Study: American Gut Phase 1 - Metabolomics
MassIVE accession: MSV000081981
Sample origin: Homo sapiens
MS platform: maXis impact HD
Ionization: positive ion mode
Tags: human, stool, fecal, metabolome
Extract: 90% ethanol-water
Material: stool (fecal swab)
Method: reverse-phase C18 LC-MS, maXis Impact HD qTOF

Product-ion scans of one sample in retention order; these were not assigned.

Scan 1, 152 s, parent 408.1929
408.1924 999
349.1834 488
350.1876 73

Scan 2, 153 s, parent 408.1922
408.1927 999
349.1835 475
350.1877 88

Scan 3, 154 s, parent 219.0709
219.0718 999
190.0685 259
168.0558 204
161.0659 153
146.0412 90
148.0585 78
181.0612 78
139.0525 65
155.0480 65
193.0048 33
177.0477 30
196.0658 27
195.0497 24
132.9796 23
140.0500 20
169.0037 20
207.0606 20
113.0363 19
133.0163 19
167.0353 19
135.0529 17
164.0300 15

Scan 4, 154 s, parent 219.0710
219.0708 999
190.0674 278
168.0551 190
139.0531 86
155.0469 75
161.0662 63
146.0384 51
126.0442 48
181.0640 44
169.0482 42
177.0502 38
207.0600 31
194.9434 30
210.2618 26
201.0906 25
133.0324 23
118.0566 22
108.9580 21
188.9731 21
198.0487 20
113.0373 19
150.9883 18

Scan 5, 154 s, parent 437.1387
437.1385 999
379.1324 92
435.2238 46
207.0535 39
221.0718 26
361.1158 26
247.0883 25
203.0591 24
161.0511 21
393.1454 20
177.0418 19
370.2280 19
153.0890 18
245.0035 16
189.0456 15
195.0517 14
292.1261 13
284.1352 13
380.1303 13
393.0110 13
149.1336 12
225.0484 12

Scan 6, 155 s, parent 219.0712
219.0704 999
190.0701 267
168.0555 236
161.0629 135
155.0445 126
126.0425 115
207.0560 110
163.0284 92
159.0539 81
117.0382 72
197.9398 65
142.0403 63
177.0286 63
170.9744 61
183.0756 61
82.0714 54
183.0550 54
154.9374 52
181.0622 49
109.9685 47
178.8939 40
203.0561 38

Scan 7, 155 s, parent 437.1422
437.1381 999
435.2120 149
379.1269 69
251.0822 56
177.0419 46
186.9381 45
239.0819 41
349.1743 38
277.0957 37
352.9825 37
417.0995 32
189.0460 31
254.1550 31
395.9074 31
221.0548 29
304.8726 29
134.0732 28
152.9369 27
159.1195 27
171.0401 27
291.1147 27
435.0485 26

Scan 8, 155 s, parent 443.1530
443.1534 999
385.1462 256
411.2243 178
207.0445 145
213.1030 125
103.0411 120
121.0987 120
86.0937 100
323.1718 95
278.0800 92
335.8976 89
372.1352 89
366.2676 78
198.0832 75
425.1845 75
133.1041 72
203.1754 72
251.0812 72
397.1830 72
174.9835 70
187.0712 70
323.2326 70

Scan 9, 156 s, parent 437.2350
437.2359 999
253.0474 15
251.0786 15
413.4604 15
379.1302 12
336.1250 11
302.9113 11
135.0942 11
256.1014 10
142.0570 10
284.1331 10
435.1544 9
434.2005 9
411.9102 9
353.0967 8
233.8356 8
296.1218 8
397.2435 8
131.0689 8
349.1837 8
435.2149 8
123.0450 7

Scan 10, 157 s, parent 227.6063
205.0925 999
161.0651 769
183.0784 541
207.0542 393
148.0574 312
181.0393 300
189.0430 183
163.0278 174
145.0188 168
139.0513 143
160.0537 111
196.0875 108
174.0751 91
208.0631 88
89.0581 75
195.0674 68
147.0861 63
180.1137 60
128.0421 58
169.0385 55
164.0363 53
204.0583 48

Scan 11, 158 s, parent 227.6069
205.0919 999
183.0777 612
207.0548 462
163.0278 424
161.0633 309
189.0429 291
139.0524 256
126.0444 222
145.0191 218
148.0586 157
152.0565 153
225.0706 147
174.0754 141
181.0371 115
124.9916 105
181.9505 101
89.0576 91
140.0561 85
154.1909 85
110.8649 79
86.0149 77
147.0323 75

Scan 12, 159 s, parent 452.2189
452.2187 999
393.2103 569
394.2125 84

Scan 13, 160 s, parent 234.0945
234.0949 999
205.0915 172
161.0653 168
183.0783 143
139.0529 37
196.0856 37
181.0374 33
168.0546 31
146.0414 30
126.0456 29
155.0482 29
145.0148 27
177.0588 26
148.0599 23
181.0656 22
162.0700 18
189.0443 18
160.0673 17
212.0804 15
125.0239 13
207.0552 11
221.0655 11

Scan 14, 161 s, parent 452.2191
452.2189 999
393.2101 483
394.2137 76

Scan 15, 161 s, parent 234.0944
234.0954 999
205.0914 242
183.0786 186
161.0633 169
103.0392 93
155.0464 93
126.0408 83
163.0275 80
148.0571 73
160.0643 69
212.0815 64
139.0574 59
205.0614 57
147.0599 52
190.0675 45
225.0935 44
156.0447 42
210.0908 42
154.0729 40
177.0634 38
204.0792 38
231.0628 38

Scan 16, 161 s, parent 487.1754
487.1761 999
429.1697 381
430.1786 80
103.0373 67
260.0618 31
133.0854 31
429.1271 30
219.0896 28
89.0580 28
347.1104 28
189.0257 26
199.1024 26
131.0108 25
202.0299 24
227.1391 24
301.0801 24
361.1874 24
284.1230 23
175.0858 23
191.0368 23
328.1500 22
410.8786 22

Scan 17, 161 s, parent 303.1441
303.1432 999
211.0798 68
197.0112 65
276.1075 65
285.1305 62
186.0098 59
209.0579 59
245.0212 54
277.7110 54
284.2143 51
234.9965 48
152.0998 46
245.0889 43
147.0786 42
178.9213 42
213.0557 42
292.1273 40
261.1014 39
301.1494 39
172.0947 36
242.0340 36
157.0508 34

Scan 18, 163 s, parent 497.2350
497.2362 999
495.2416 375

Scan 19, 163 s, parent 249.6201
227.1045 999
207.0560 508
161.0649 397
205.0919 394
163.0275 352
183.0786 302
233.0697 285
189.0438 263
174.0718 221
139.0521 126
145.0151 114
196.0867 113
225.0650 107
208.0592 101
181.0394 89
196.0096 55
221.0697 51
133.0840 50
164.0322 43
168.1337 40

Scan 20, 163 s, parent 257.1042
257.1063 999
160.0478 573
147.0383 372
182.0601 296
146.0386 186
89.0581 174
213.0791 165
205.0140 154
249.0389 139
183.0702 136
116.9635 130
203.0004 118
173.0248 115
175.9985 112
163.0116 98
204.9917 98
152.9834 95
227.9415 95
235.0958 89
231.0276 86
123.1134 83
220.0846 83

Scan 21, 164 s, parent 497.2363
495.2415 999
497.2389 137
437.2371 129

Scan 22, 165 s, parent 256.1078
256.1063 999
183.0791 170
161.0654 131
205.0911 120
227.1044 117
163.0276 72
207.0525 59
181.0618 48
174.0733 43
139.0509 37
225.0901 32
126.0412 30
195.0556 29
233.0719 29
234.0856 25
146.0413 25
155.0509 25
189.0400 24
177.0399 24
168.0554 23
196.0863 22
152.0610 22

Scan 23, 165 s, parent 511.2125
511.2123 999
509.2198 262
251.0799 59
207.0553 28
451.2184 27
163.0281 21
277.0960 16
453.2073 16
409.1749 15
452.2227 14
233.0702 12
491.2490 12
247.0867 12

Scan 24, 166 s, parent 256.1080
256.1082 999
161.0649 187
183.0793 143
205.0931 80
207.0529 80
163.0281 73
227.1065 71
168.0531 70
139.0550 53
234.0987 52
251.0794 43
159.0489 39
174.0730 39
146.0376 31
152.0552 31
203.0781 30
126.0469 28
233.0687 24
177.1140 23
218.0988 20
160.0481 20
212.0877 19

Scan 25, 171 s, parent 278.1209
278.1213 999
183.0779 160
227.1055 145
205.0918 135
161.0659 101
168.0541 89
174.0741 74
251.0799 69
249.1188 68
196.0869 61
207.0538 57
234.0967 51
218.0999 46
181.0638 45
225.0894 40
145.0172 39
139.0527 38
155.0480 32
247.1023 27
152.0621 25
181.0398 25
126.0441 25

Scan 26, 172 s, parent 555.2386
553.2466 999
555.2429 181
495.2411 161
437.2354 52
496.2460 44

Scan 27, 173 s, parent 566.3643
564.3588 999
547.3323 687
133.0857 345
89.0593 335
548.3362 150
177.1128 126
566.3661 52
221.1377 49
549.3379 42

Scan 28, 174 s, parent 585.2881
583.2932 999
585.2878 905
525.2877 75

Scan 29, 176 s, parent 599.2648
599.2659 999
597.2739 470
539.2704 84
481.2646 33
540.2723 29
251.0825 24
277.0971 24
189.0421 23
207.0583 20
321.1192 20
234.0754 19

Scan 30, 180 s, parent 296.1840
89.0602 999
133.0857 883
155.0989 408
146.0933 378
124.0804 257
102.0686 149
177.1084 92
175.0953 88
201.0121 86
261.2620 82
111.0730 78
178.1164 78
163.1516 72
250.0795 71
135.0876 69
274.0452 69
294.2550 67
139.1133 65
222.1428 63
238.9250 63
80.0568 57
115.0719 53

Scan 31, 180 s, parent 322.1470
322.1467 999
168.0552 115
207.0553 55
181.0628 55
89.0602 48
146.0411 48
249.1154 47
247.1054 46
205.0938 43
251.0821 40
161.0636 40
203.0722 39
225.0883 34
183.0791 33
159.0498 33
271.1330 33
163.0283 31
233.0703 28
190.0717 25
155.0450 24
300.1372 23
103.0399 22

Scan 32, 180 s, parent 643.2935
643.2934 999
641.3018 120
233.0674 31
583.2873 26
189.0406 24
602.0259 20
585.2934 19
321.1207 17
207.0557 16
277.0985 15
251.0787 14
295.1127 12
409.1944 12
637.9775 11
222.0437 10
237.0829 10
489.1442 10
625.3414 10
364.0815 10
541.1445 10
430.1261 9
640.0770 9

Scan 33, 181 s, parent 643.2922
641.2990 999
643.2977 217
583.2914 183
525.2864 55
584.2980 42

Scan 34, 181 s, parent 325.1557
325.1565 999
164.0705 606
182.0813 552
136.0768 231
126.0912 60
183.0847 60
165.0752 53
168.0554 37
323.1490 34
291.1273 29
133.0858 26
311.9375 25

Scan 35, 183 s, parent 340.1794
340.1790 999
338.1725 45
89.0580 21
90.0626 10
144.0779 9
337.1794 8
166.0876 7
338.6755 7
175.0011 6
337.6714 6
300.7235 6
252.0830 6
156.0795 6
147.0124 5
182.0821 5
284.1926 5

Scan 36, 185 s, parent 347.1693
347.1689 999
345.1583 19
344.6544 11
204.0787 10
293.1464 9
177.1115 8
200.1792 7
185.0423 7
133.0884 6
103.0439 6
345.6554 6
197.0806 6
345.2219 6
166.0837 5
235.0941 5
336.6984 5

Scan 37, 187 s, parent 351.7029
89.0591 999
144.0778 866
133.0858 716
166.0916 545
177.1138 293
188.1027 291
210.1169 183
221.1398 172
232.1366 70
90.0623 67
245.0714 61
351.7011 59
87.0408 57
131.0668 56
189.1120 50
173.0753 48
261.1351 47
142.9193 46
310.7365 45
328.1943 42
284.1758 41

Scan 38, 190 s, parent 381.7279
89.0594 999
133.0856 819
188.1059 730
373.2148 622
166.0915 568
144.0779 540
177.1128 460
210.1176 347
232.1334 205
221.1393 186
251.0805 185
207.0571 171
163.0282 168
254.1444 133
373.7136 111
240.1142 97
359.1791 86
87.0426 84
262.1238 79
362.7231 76
161.0635 71
167.0930 71

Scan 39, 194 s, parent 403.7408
89.0595 999
133.0858 758
395.2267 672
177.1106 463
166.0916 440
232.1298 437
188.1036 433
210.1163 357
144.0766 236
384.7380 158
395.7358 146
254.1465 131
221.1342 129
233.0718 126
87.0423 119
277.0956 114
243.1534 112
283.1743 108
384.2352 99
178.1164 89
146.0938 86
207.0533 86

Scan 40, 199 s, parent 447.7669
133.0856 999
89.0592 834
177.1124 642
166.0902 615
210.1184 560
188.1040 545
439.2586 531
254.1437 371
428.2645 329
439.7550 303
144.0783 294
232.1311 285
221.1387 240
446.2090 195
87.0419 153
436.7724 148
298.1704 139
199.1307 127
309.1918 126
276.1562 118
134.0893 113
178.1128 110

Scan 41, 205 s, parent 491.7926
133.0869 999
89.0594 835
144.0772 459
483.2807 443
188.1038 410
177.1133 393
210.1191 315
166.0922 309
232.1293 303
483.7852 290
254.1443 258
481.3045 156
480.8011 147
276.1557 142
484.2793 140
207.0600 139
239.1484 125
240.1207 122
151.0667 115
265.1610 112
243.1570 111
221.1407 109

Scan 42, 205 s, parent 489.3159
177.1139 999
133.0851 939
89.0594 916
487.2699 388
210.1156 341
483.2801 337
103.0373 334
166.0942 272
195.0906 267
199.1179 245
483.7880 245
254.1453 236
486.7349 236
489.3182 218
144.0789 213
188.1019 211
276.1533 211
480.8090 191
317.7004 146
90.0665 144
175.0963 144
397.2485 141

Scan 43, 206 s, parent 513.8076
89.0599 999
133.0867 774
505.2929 652
177.1151 483
188.1046 427
232.1273 412
210.1178 370
505.7977 277
166.0887 260
144.0776 258
502.8174 185
503.8174 184
254.1458 172
276.1557 157
155.1005 138
124.0795 114
494.8030 102
134.0896 101
506.3052 100
479.2478 86
503.3055 85
221.1373 84

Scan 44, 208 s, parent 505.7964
89.0587 999
133.0850 755
166.0895 398
144.0770 375
177.1104 374
210.1199 251
221.1383 197
232.1308 190
188.1019 168
124.0841 125
254.1415 119
134.0892 100
265.1632 88
353.2161 88
90.0624 85
243.1540 85
199.1287 83
397.2327 81
195.1230 75
502.8258 74
191.0922 72
287.1464 68

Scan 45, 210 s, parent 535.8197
89.0588 999
527.3110 761
535.8140 643
133.0867 640
527.8157 626
177.1118 446
524.8284 290
210.1143 248
276.1574 230
166.0934 213
232.1281 213
221.1435 211
298.1732 207
528.3073 160
243.1508 153
525.3282 131
144.0791 130
188.0997 128
533.3416 105
254.1475 99
516.3196 95
505.2938 83

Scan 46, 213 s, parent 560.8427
133.0858 999
177.1124 843
89.0595 729
221.1379 351
199.1246 234
243.1525 214
265.1644 191
124.0807 165
155.0986 127
102.0691 122
309.1896 85
87.0428 77
549.8124 67
131.0701 62
134.0882 55
188.1051 53
107.0667 46
549.3196 45
558.3445 43
90.0629 41
550.3171 41

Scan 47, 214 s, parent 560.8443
89.0595 999
133.0853 971
177.1128 753
199.1262 497
221.1393 312
243.1540 310
87.0428 235
155.0990 219
131.0722 207
102.0674 185
80.0538 137
265.1659 135
557.8321 131
283.1765 94
146.0923 93
239.1493 77
217.1068 72
111.0749 59
208.1314 58
90.0632 56
164.1015 56
178.1077 55

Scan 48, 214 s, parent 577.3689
133.0851 999
89.0597 835
571.3376 795
210.1176 425
166.0910 388
568.8604 374
188.1044 372
177.1146 337
254.1464 286
571.8264 272
569.3577 257
221.1413 206
575.2919 206
320.1822 166
87.0452 161
560.8419 149
569.8549 149
276.1637 135
307.1776 127
262.1231 123
232.1134 121
367.2193 120

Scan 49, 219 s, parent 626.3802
623.0314 999
133.0856 321
624.0349 288
89.0593 278
177.1121 259
221.1393 131
243.1524 79
199.1260 74
265.1656 74
541.0120 63
624.3808 59
622.0278 55
124.0802 54
155.1024 50
623.8785 47
245.9372 43
87.0431 40
178.1177 40

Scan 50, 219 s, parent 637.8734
133.0850 999
89.0590 720
177.1115 481
221.1385 330
210.1159 217
199.1268 188
188.1036 186
166.0907 178
635.3942 149
175.0959 131
276.1552 129
232.1311 122
634.8974 114
637.8712 109
90.0633 98
144.0789 97
635.8832 96
230.1505 94
131.0691 93
155.1041 82
634.3497 77
327.2059 75

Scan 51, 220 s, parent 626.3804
623.0323 999
624.0300 245
133.0856 212
89.0594 176
177.1125 147
221.1398 77
243.1533 74
199.1264 67
541.0093 49
623.8653 46
622.0273 46
245.9374 42

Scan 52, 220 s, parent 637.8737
133.0854 999
177.1127 910
89.0605 614
199.1250 268
210.1165 255
221.1429 240
103.0403 217
602.0248 214
635.3987 206
276.1552 196
80.0531 184
90.0635 184
626.3717 178
295.6946 148
254.1378 140
320.1827 133
113.0613 130
635.9157 127
632.5703 117
341.6635 115
155.0993 112
265.1700 110

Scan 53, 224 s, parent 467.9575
133.0867 999
177.1126 763
89.0584 745
215.1285 588
124.0820 508
210.1181 260
155.1028 246
146.0945 243
166.0883 231
87.0450 227
453.2659 217
144.0779 199
221.1408 178
80.0534 167
102.0686 167
188.1016 158
164.1116 140
435.2584 128
254.1405 122
199.1270 117
219.1215 94
179.1306 93

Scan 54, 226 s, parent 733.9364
733.9273 999
731.4631 671
89.0593 617
133.0882 490
723.4473 458
177.1145 400
731.9666 382
725.9307 321
725.4304 299
722.9499 281
287.1528 242
178.1180 231
723.9522 224
487.2863 206
726.4281 198
682.0649 173
266.1693 162
187.0961 144
366.2038 141
576.3160 141
728.4561 133
168.1072 130

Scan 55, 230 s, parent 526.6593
133.0868 999
177.1128 716
89.0600 468
221.1385 258
166.0914 203
210.1166 181
215.1300 165
124.0805 163
102.0691 147
155.0961 140
265.1617 127
243.1524 117
261.1288 114
254.1402 110
257.8172 103
144.0770 101
188.1032 98
232.1301 85
437.2317 85
80.0549 70
222.1438 68
199.1207 67

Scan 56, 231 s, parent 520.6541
133.0868 999
177.1124 601
89.0609 544
221.1388 432
146.0948 427
155.0993 316
124.0829 277
199.1259 229
243.1589 162
166.0926 142
87.0437 140
80.0535 123
168.1078 123
102.0678 114
173.0807 103
90.0622 91
299.6826 84
449.8157 84
250.1417 82
178.1134 80
465.9652 80
131.0716 75

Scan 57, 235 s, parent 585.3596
89.0590 999
133.0856 994
215.1277 685
177.1132 444
221.1385 326
102.0690 265
210.1189 215
199.1273 203
243.1504 183
146.0945 179
336.8717 174
567.3301 169
280.1542 166
216.1326 157
144.0782 152
166.0896 150
124.0835 145
232.1325 142
580.0013 130
168.1092 121
265.1682 113
558.0187 109

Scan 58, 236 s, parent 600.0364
133.0877 999
177.1129 519
89.0611 508
166.0910 384
87.0429 349
155.1026 314
188.1033 300
221.1377 217
309.1886 217
134.0907 214
80.0535 179
317.7055 179
199.1263 177
215.1308 156
133.0501 149
144.0795 137
117.0927 130
235.8122 114
243.1535 107
258.1559 107
107.0725 105
197.1040 105

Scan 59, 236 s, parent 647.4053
215.1288 999
647.4050 465
629.3745 299
133.0854 228
89.0587 222
644.0106 222
645.0189 178
347.2063 158
177.1083 151
303.1805 149
259.1556 129
630.3813 111
115.0787 94
611.3660 94
304.1828 92
212.7900 79
433.0256 79
612.3639 72
222.1375 67
629.2844 67
257.1415 65
189.1462 60

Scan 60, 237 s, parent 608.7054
133.0851 999
177.1127 823
89.0594 648
221.1395 380
155.0998 306
199.1249 235
87.0424 228
124.0812 193
102.0678 171
117.0927 156
166.0912 152
134.0897 148
243.1499 126
188.1034 123
146.0933 120
303.1684 104
606.6616 95
606.3306 87
254.1374 74
486.2662 74
90.0649 73
232.1319 71

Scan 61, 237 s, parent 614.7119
133.0865 999
89.0585 844
177.1146 576
199.1218 455
221.1399 370
155.0992 345
254.1462 341
180.1058 326
80.0534 278
210.1228 262
243.1535 262
166.0923 259
305.1877 202
265.1659 193
303.1726 190
188.0983 187
276.1582 187
190.1220 183
353.2220 161
294.8254 155
261.1450 149
164.1025 145

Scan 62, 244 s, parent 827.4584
827.4575 999
823.4599 130
823.5178 124
824.5018 107
138.0972 96
602.9657 96
427.2834 81
787.9838 77
612.9814 75
120.0807 73
327.1995 73
537.1351 68
217.0082 66
313.1808 66
154.9688 64
305.1029 64
383.1019 64
701.4252 64
709.3953 64
282.1605 62
276.1510 60
410.1815 60

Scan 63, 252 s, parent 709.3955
709.4026 999
249.1118 99
613.3593 99
309.1873 92
705.4059 84
690.4361 76
401.2113 74
534.0116 74
133.0872 70
269.9483 70
378.9120 70
505.1694 68
495.2643 66
401.0505 64
393.0064 62
497.2703 62
450.2848 60
256.9948 58
277.2236 58
116.9643 55
367.2104 55
540.3101 55
